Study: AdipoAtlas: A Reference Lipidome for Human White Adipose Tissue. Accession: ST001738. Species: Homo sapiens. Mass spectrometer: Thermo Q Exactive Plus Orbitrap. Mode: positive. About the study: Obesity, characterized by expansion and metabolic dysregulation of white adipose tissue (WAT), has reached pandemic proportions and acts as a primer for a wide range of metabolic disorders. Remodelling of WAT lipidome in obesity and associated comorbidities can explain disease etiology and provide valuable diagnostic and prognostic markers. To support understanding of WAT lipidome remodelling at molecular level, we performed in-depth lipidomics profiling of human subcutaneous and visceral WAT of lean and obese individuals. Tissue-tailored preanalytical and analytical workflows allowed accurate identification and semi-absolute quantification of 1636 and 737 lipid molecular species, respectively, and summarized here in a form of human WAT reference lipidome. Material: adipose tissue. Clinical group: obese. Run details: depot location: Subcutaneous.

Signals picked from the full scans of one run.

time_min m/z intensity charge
23.46 863.709 5.7e5 1
23.48 114.092 1.5e6 -
23.48 160.023 8.6e5 -
23.49 149.023 2.6e6 -
23.49 141.000 5.9e6 -
23.49 226.951 2.8e6 -
23.50 146.980 1.1e6 -
23.52 700.627 1.8e6 1
23.52 927.741 1.5e6 -
23.52 858.754 1.3e6 1
23.53 159.011 3.3e6 -
23.55 928.744 8.4e5 1
23.56 214.085 1.8e6 -
23.56 841.668 1.0e6 -
23.56 218.084 7.3e5 -
23.57 149.023 2.2e6 -
23.57 118.065 1.8e6 -
23.58 214.095 1.5e6 -
23.58 842.671 5.8e5 -
23.59 815.652 5.7e5 1
23.60 799.678 4.1e6 1
23.60 523.472 6.5e5 -
23.60 773.663 6.1e5 1
23.62 159.011 3.2e6 -
23.62 177.055 2.2e6 -
23.62 867.683 1.2e6 -
23.62 770.714 1.1e6 -
23.63 214.084 2.0e6 -
23.66 852.712 4.5e6 -
23.66 149.023 1.9e6 -
23.66 868.687 7.7e5 1
23.68 102.092 2.4e6 -
23.68 118.065 1.8e6 -
23.69 853.716 1.3e6 -
23.71 214.095 1.6e6 -
23.72 149.023 2.1e6 -
23.72 215.095 7.3e5 1
23.73 102.092 2.6e6 -
23.75 903.740 4.9e6 1
23.75 102.092 3.9e6 1
